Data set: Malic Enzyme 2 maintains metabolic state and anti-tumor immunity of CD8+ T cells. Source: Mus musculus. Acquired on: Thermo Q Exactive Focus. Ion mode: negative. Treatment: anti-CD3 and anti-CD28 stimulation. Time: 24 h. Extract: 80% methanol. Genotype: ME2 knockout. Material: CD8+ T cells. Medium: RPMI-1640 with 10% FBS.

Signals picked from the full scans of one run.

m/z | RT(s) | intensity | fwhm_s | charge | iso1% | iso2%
267.233 | 1538 | 3.4e5 | 5 | - | - | -
392.852 | 1538 | 3.4e5 | 6 | - | - | -
78.959 | 1538 | 3.3e5 | 39 | - | - | -
485.280 | 1538 | 2.5e5 | 7 | - | - | -
314.874 | 1538 | 2.5e5 | 8 | - | - | -
356.921 | 1538 | 2.5e5 | 9 | - | - | -
274.972 | 1538 | 2.4e5 | 6 | - | - | -
336.899 | 1538 | 2.3e5 | 6 | - | - | -
235.122 | 1538 | 2.3e5 | 25 | - | - | -
391.290 | 1538 | 2.2e5 | 6 | - | - | -
312.900 | 1538 | 2.2e5 | 5 | - | - | -
393.269 | 1538 | 2.2e5 | 4 | - | - | -
221.155 | 1538 | 2.2e5 | 8 | - | - | -
273.093 | 1538 | 2.1e5 | 9 | - | - | -
416.888 | 1538 | 2.1e5 | 16 | - | - | -
305.216 | 1538 | 1.9e5 | 5 | - | - | -
529.306 | 1538 | 1.7e5 | 7 | - | - | -
421.300 | 1538 | 1.6e5 | 5 | - | - | -
295.130 | 1538 | 1.4e5 | 7 | - | - | -
156.952 | 1538 | 1.4e5 | 10 | - | - | -
398.932 | 1538 | 1.4e5 | 34 | - | - | -
323.169 | 1538 | 1.4e5 | 4 | - | - | -
334.939 | 1539 | 1.7e6 | 6 | 1 | 15 | -
120.017 | 1539 | 9.3e5 | 37 | 1 | 15 | -
299.009 | 1539 | 5.3e5 | 10 | - | - | -
257.961 | 1539 | 4.9e5 | 9 | - | - | -
394.906 | 1539 | 4.2e5 | 6 | 1 | 23 | -
358.976 | 1539 | 3.9e5 | 10 | - | - | -
294.889 | 1539 | 3.9e5 | 6 | - | - | -
174.947 | 1539 | 3.4e5 | 6 | - | - | -
254.884 | 1539 | 3.0e5 | 7 | - | - | -
268.998 | 1539 | 2.7e5 | 5 | - | - | -
332.885 | 1539 | 2.6e5 | 7 | - | - | -
316.928 | 1539 | 2.6e5 | 8 | - | - | -
280.998 | 1539 | 2.5e5 | 9 | - | - | -
198.999 | 1539 | 1.9e5 | 7 | - | - | -
136.937 | 1539 | 1.8e5 | 39 | - | - | -
186.114 | 1539 | 1.8e5 | 16 | - | - | -
454.873 | 1539 | 1.4e5 | 5 | - | - | -
430.837 | 1539 | 1.4e5 | 9 | - | - | -
292.946 | 1539 | 1.4e5 | 4 | - | - | -
198.984 | 1539 | 1.3e5 | 8 | - | - | -
314.928 | 1540 | 4.7e5 | 43 | - | - | -
278.944 | 1540 | 2.3e5 | 20 | - | - | -
83.036 | 1540 | 1.6e5 | 35 | - | - | -
118.041 | 1540 | 1.3e5 | 11 | - | - | -
178.984 | 1540 | 1.5e6 | 8 | 1 | 5 | 9
172.962 | 1540 | 2.9e5 | 8 | - | - | -
106.041 | 1542 | 1.7e6 | 5 | - | - | -
107.036 | 1542 | 1.8e5 | 6 | - | - | -
134.036 | 1542 | 1.3e5 | 9 | - | - | -
132.057 | 1544 | 3.1e5 | 6 | - | - | -
91.030 | 1544 | 3.0e5 | 11 | - | - | -
82.030 | 1544 | 1.8e5 | 10 | - | - | -
124.052 | 1544 | 1.4e5 | 11 | - | - | -
89.025 | 1545 | 1.3e6 | 4 | - | - | -
134.973 | 1553 | 6.8e5 | 20 | - | - | -
306.077 | 1555 | 1.5e5 | 4 | - | - | -
